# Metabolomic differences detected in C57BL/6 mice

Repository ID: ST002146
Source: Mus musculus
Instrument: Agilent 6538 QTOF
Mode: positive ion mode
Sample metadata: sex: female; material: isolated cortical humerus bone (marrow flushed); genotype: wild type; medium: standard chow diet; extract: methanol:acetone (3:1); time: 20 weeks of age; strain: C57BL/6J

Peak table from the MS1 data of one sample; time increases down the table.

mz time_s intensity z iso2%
889.799 150 4.7e3 - -
957.784 150 3.9e3 - -
109.081 150 3.9e3 - -
642.847 150 3.0e3 - -
1025.771 150 2.9e3 - -
590.835 150 2.8e3 - -
574.865 150 2.6e3 - -
506.877 150 2.1e3 - -
438.886 150 1.6e3 - -
465.260 150 1.6e3 - -
190.155 150 1.5e3 - -
1015.747 150 1.5e3 - -
328.910 151 4.2e3 - -
906.790 151 3.7e3 - -
275.107 151 2.9e3 - -
490.306 151 2.6e3 - -
726.811 151 2.5e3 - -
233.906 151 2.4e3 - -
743.795 151 2.4e3 - -
213.139 151 2.1e3 - -
386.873 151 1.7e3 - -
879.770 151 1.7e3 - -
854.779 151 1.5e3 - -
1331.697 151 1.5e3 - -
964.743 151 1.5e3 - -
1041.745 151 1.3e3 - -
617.850 153 6.2e3 - -
481.879 153 6.2e3 - -
176.141 153 5.7e3 - -
549.861 153 5.4e3 - -
158.149 153 5.4e3 - -
685.842 153 5.2e3 - -
413.891 153 4.2e3 - -
328.917 153 4.1e3 - -
540.846 153 3.5e3 - -
974.776 153 3.4e3 - -
345.902 153 3.3e3 - -
534.339 153 2.9e3 - -
200.162 153 2.9e3 - -
518.841 153 2.9e3 - -
675.805 153 2.3e3 - -
164.925 153 2.0e3 - -
727.824 153 1.6e3 - -
1024.751 153 1.4e3 - -
981.748 153 1.3e3 - -
301.895 153 1.3e3 - -
471.847 153 1.3e3 - -
1126.719 153 1.3e3 - -
532.355 154 5.7e3 - -
178.140 154 5.0e3 - -
991.605 154 4.5e3 - -
369.880 154 2.0e3 - -
973.764 154 1.7e3 - -
769.808 154 1.7e3 - -
135.102 155 5.3e3 - -
336.925 155 2.4e3 - -
519.332 155 2.3e3 - -
523.804 155 2.0e3 - -
905.775 155 1.8e3 - -
1007.581 155 1.7e3 1 -
633.823 155 1.6e3 - -
515.282 157 6.0e3 - -
511.830 157 5.6e3 2 -
202.175 157 4.3e3 - -
489.298 157 3.9e3 - -
126.973 157 2.7e3 - -
273.183 157 2.6e3 - -
218.170 157 2.5e3 - -
174.934 157 2.3e3 - -
292.208 157 2.2e3 - -
684.822 157 2.2e3 - -
838.814 157 2.0e3 - -
972.633 158 5.4e3 1 27
244.148 158 4.1e3 - -
518.334 158 3.8e3 - -
454.164 158 3.6e3 - -
495.332 158 3.5e3 - -
161.101 158 2.9e3 - -
608.866 158 2.7e3 - -
685.350 158 2.6e3 - -
404.912 158 2.3e3 - -
752.814 158 2.1e3 - -
521.331 158 1.8e3 - -
395.886 158 1.8e3 - -
735.821 158 1.7e3 - -
146.978 158 1.6e3 - -
692.827 158 1.5e3 - -
1076.775 158 1.3e3 - -
505.797 159 5.9e3 - -
234.976 159 5.5e3 - -
499.311 159 4.6e3 - -
477.294 159 3.8e3 - -
929.592 159 3.8e3 - -
232.891 159 2.4e3 - -
820.802 159 1.8e3 - -
616.839 159 1.7e3 - -
486.762 159 1.7e3 - -
574.399 159 1.6e3 - -
446.879 159 1.6e3 - -
605.267 159 1.6e3 - -
571.344 159 1.4e3 - -
521.148 159 1.3e3 - -
524.353 159 1.1e3 - -
456.770 161 5.5e3 - -
573.315 161 4.9e3 - -
212.997 161 3.6e3 - -
106.948 161 3.5e3 - -
905.511 161 2.9e3 1 -
340.349 161 2.9e3 - -
945.564 161 2.5e3 - -
463.873 161 2.4e3 - -
592.848 161 1.6e3 - -
311.119 161 1.4e3 - -
924.634 161 1.4e3 - -
524.855 161 1.3e3 - -
161.106 162 2.5e3 - -
332.953 162 2.2e3 - -
555.232 162 2.0e3 - -
461.188 162 1.7e3 - -
595.833 162 1.5e3 - -
113.105 162 1.3e3 - -
667.828 162 1.3e3 - -
485.781 162 1.3e3 - -
199.125 162 1.1e3 - -
534.821 163 2.3e3 - -
570.845 163 2.2e3 - -
433.200 163 1.6e3 - -
449.021 163 1.6e3 - -
487.822 163 1.4e3 - -
923.784 163 1.1e3 - -
151.126 165 5.4e3 - -
154.056 165 4.5e3 - -
259.108 165 2.4e3 - -
514.280 165 2.4e3 - -
599.259 165 2.1e3 - -
511.822 165 1.9e3 - -
503.813 165 1.9e3 - -
616.830 165 1.7e3 - -
562.360 166 5.5e3 2 -
729.382 166 2.1e3 - -
344.887 166 1.9e3 - -
633.823 166 1.9e3 - -
333.969 166 1.8e3 - -
327.902 166 1.4e3 - -
974.615 166 1.3e3 - -
537.801 168 6.2e3 - -
548.842 168 5.8e3 - -
110.031 168 5.6e3 - -
538.277 168 5.1e3 2 -
332.198 168 3.7e3 - -
509.841 168 2.0e3 - -
556.831 168 1.9e3 - -
1035.629 168 1.8e3 - -
480.864 168 1.7e3 - -
718.807 168 1.6e3 - -
429.862 168 1.6e3 - -
702.831 168 1.5e3 - -
293.893 168 1.4e3 - -
1051.607 168 1.4e3 - -
125.937 168 1.4e3 - -
190.155 168 1.3e3 - -
770.812 168 1.3e3 - -
787.802 168 1.1e3 - -
583.285 169 6.3e3 - -
119.032 169 5.4e3 - -
527.815 169 4.9e3 - -
540.353 169 3.5e3 - -
566.855 169 2.2e3 - -
511.311 169 2.0e3 - -
335.879 169 1.8e3 - -
565.837 169 1.6e3 - -
489.813 169 1.4e3 - -
214.248 169 1.2e3 - -
139.910 170 6.1e3 - -
533.840 170 5.1e3 - -
106.062 170 5.0e3 - -
1037.587 170 4.6e3 1 28
192.941 170 4.1e3 - -
540.846 170 3.8e3 2 -
345.902 170 3.4e3 - -
517.344 170 2.9e3 - -
158.114 170 2.6e3 - -
550.326 170 2.2e3 - -
276.898 170 2.1e3 - -
1016.660 170 2.0e3 1 -
208.916 170 1.7e3 - -
701.808 170 1.5e3 - -
650.816 170 1.5e3 - -
514.840 170 1.4e3 - -
141.912 170 1.3e3 - -
486.264 172 6.1e3 2 -
456.138 172 5.3e3 - -
627.317 172 3.5e3 - -
523.812 172 3.4e3 - -
595.332 172 3.3e3 - -
362.890 172 2.7e3 - -
541.113 172 2.6e3 - -
470.149 172 2.5e3 - -
634.839 172 2.2e3 - -
458.094 172 2.1e3 - -
174.998 172 2.0e3 - -
603.318 172 1.9e3 - -
229.154 172 1.8e3 - -
307.041 172 1.6e3 - -
950.543 172 1.6e3 - -
310.303 172 1.6e3 - -
399.305 172 1.2e3 - -
284.326 172 1.1e3 - -
442.120 173 5.4e3 1 -
131.959 173 4.9e3 - -
496.323 173 4.6e3 - -
277.917 173 3.8e3 - -
104.954 173 3.1e3 - -
510.108 173 2.9e3 - -
524.122 173 2.8e3 - -
973.617 173 2.7e3 - -
335.159 173 2.5e3 - -
505.219 173 2.4e3 - -
459.211 173 2.2e3 - -
472.111 173 2.0e3 - -
989.589 173 1.8e3 - -
184.977 173 1.6e3 - -
471.847 173 1.4e3 - -
675.805 173 1.3e3 - -
521.823 173 1.1e3 - -
446.857 173 1.0e3 - -
517.843 174 5.8e3 - -
373.118 174 5.3e3 1 -
228.155 174 3.3e3 - -
320.133 174 2.5e3 - -
541.105 174 2.2e3 - -
428.105 174 2.2e3 - -
416.250 174 2.0e3 - -
527.096 174 1.9e3 - -
412.872 174 1.9e3 - -
614.862 174 1.5e3 - -
378.870 174 1.5e3 - -
592.103 174 1.4e3 - -
258.275 174 1.2e3 - -
457.134 174 1.2e3 - -
162.996 176 1.9e3 - -
509.284 176 1.9e3 - -
344.125 176 1.5e3 - -
147.087 177 5.6e3 - -
549.861 177 3.0e3 - -
507.802 177 1.6e3 - -
549.347 178 2.6e3 - -
126.969 178 2.1e3 - -
233.906 178 2.1e3 - -
250.900 178 1.9e3 - -
511.830 178 1.7e3 - -
480.857 178 1.4e3 - -
753.921 178 1.3e3 - -
395.983 180 1.8e3 - -
512.318 180 1.6e3 - -
141.134 180 1.4e3 - -
144.079 180 1.3e3 - -
321.142 180 1.2e3 - -
590.936 180 1.1e3 - -
380.008 181 6.3e3 - -
570.346 181 3.8e3 2 -
643.288 181 2.9e3 - -
327.996 181 1.7e3 - -
525.827 181 1.6e3 - -
685.942 181 1.1e3 - -
562.863 183 4.1e3 - -
447.997 183 3.7e3 - -
993.567 183 3.0e3 - -
978.595 183 3.0e3 - -
431.002 183 2.5e3 - -
532.973 183 2.5e3 - -
369.980 183 2.0e3 - -
212.997 183 1.7e3 - -
180.147 183 1.6e3 - -
209.036 183 1.5e3 - -
1082.617 183 1.3e3 - -
518.841 183 1.3e3 - -
333.150 183 1.2e3 - -
539.359 183 1.2e3 - -
627.308 184 6.2e3 - -
560.292 184 5.1e3 - -
456.131 184 4.3e3 - -
555.855 184 3.8e3 2 -
515.985 184 3.8e3 - -
1065.645 184 3.0e3 1 -
401.148 184 2.8e3 - -
617.850 184 2.7e3 - -
625.333 184 2.0e3 - -
804.819 184 1.6e3 - -
429.113 184 1.2e3 - -
117.109 184 1.1e3 - -
387.133 185 5.8e3 - -
563.845 185 4.7e3 2 -
521.148 185 3.0e3 - -
291.133 185 2.8e3 - -
561.099 185 2.1e3 - -
600.963 185 1.9e3 - -
773.402 185 1.8e3 - -
597.336 185 1.6e3 - -
629.086 185 1.6e3 - -
523.103 185 1.5e3 - -
505.954 185 1.5e3 - -
736.934 185 1.3e3 - -
752.804 185 1.1e3 - -
364.164 187 6.2e3 - -
521.323 187 5.2e3 - -
493.113 187 4.8e3 - -
507.128 187 4.6e3 1 -
539.222 187 4.5e3 1 -
221.035 187 4.3e3 - -
111.088 187 3.2e3 - -
617.340 187 2.6e3 - -
575.116 187 2.5e3 - -
577.871 187 2.1e3 - -
110.056 187 1.9e3 - -
578.089 187 1.9e3 - -
441.104 187 1.8e3 - -
525.205 187 1.7e3 - -
1017.642 187 1.6e3 - -
711.089 187 1.6e3 - -
643.103 187 1.5e3 - -
1033.615 187 1.4e3 - -
399.305 187 1.4e3 - -
285.006 187 1.3e3 - -
789.374 187 1.2e3 - -
531.857 188 3.8e3 2 -
498.992 188 3.3e3 - -
518.342 188 3.0e3 - -
411.115 188 2.9e3 - -
252.987 188 2.0e3 - -
582.823 188 1.9e3 - -
561.107 188 1.5e3 - -
521.823 188 1.5e3 - -
667.828 188 1.4e3 - -
509.088 188 1.3e3 - -
502.003 188 1.3e3 - -
354.990 188 1.2e3 - -
549.241 189 4.5e3 - -
352.988 189 2.6e3 - -
256.957 189 1.9e3 - -
153.116 189 1.9e3 - -
503.235 189 1.8e3 - -
364.024 189 1.4e3 - -
273.183 191 1.9e3 - -
311.008 191 1.7e3 - -
270.975 191 1.6e3 - -
538.277 191 1.5e3 - -
523.310 192 5.5e3 - -
106.112 192 5.0e3 - -
539.852 192 4.9e3 2 -
523.804 192 2.0e3 - -
538.778 192 1.6e3 - -
609.922 192 1.6e3 - -
589.314 192 1.4e3 - -
616.839 192 1.3e3 - -
196.977 192 1.2e3 - -
118.968 193 1.8e3 - -
821.808 193 1.6e3 - -
545.815 193 1.4e3 - -
146.978 193 1.3e3 - -
726.811 193 1.1e3 - -
584.377 195 5.3e3 - -
592.366 195 4.7e3 2 -
563.853 195 4.4e3 - -
221.040 195 3.2e3 - -
570.862 195 2.1e3 - -
213.139 195 1.7e3 - -
396.897 195 1.5e3 - -
447.901 196 5.1e3 - -
608.969 196 2.2e3 - -
600.349 196 2.1e3 - -
639.360 196 1.9e3 2 -
820.802 196 1.5e3 - -
897.807 196 1.2e3 - -
284.326 196 1.2e3 - -
301.895 196 1.2e3 - -
957.782 196 1.0e3 - -
671.337 198 4.2e3 - -
515.882 198 3.3e3 - -
571.834 198 3.0e3 - -
553.864 198 2.5e3 2 -
164.925 198 2.5e3 - -
578.365 198 1.9e3 - -
532.877 198 1.7e3 - -
585.858 199 2.8e3 - -
687.309 199 2.4e3 - -
548.842 199 1.8e3 - -
710.829 199 1.5e3 - -
353.910 199 1.4e3 - -
312.015 200 5.4e3 - -
558.301 200 5.2e3 2 -
149.110 200 2.5e3 - -
489.882 200 2.5e3 - -
566.979 200 2.1e3 - -
804.819 200 1.7e3 - -
998.753 200 1.5e3 - -
965.790 200 1.3e3 - -
233.906 200 1.3e3 - -
1061.667 200 1.1e3 - -
559.304 202 3.4e3 2 -
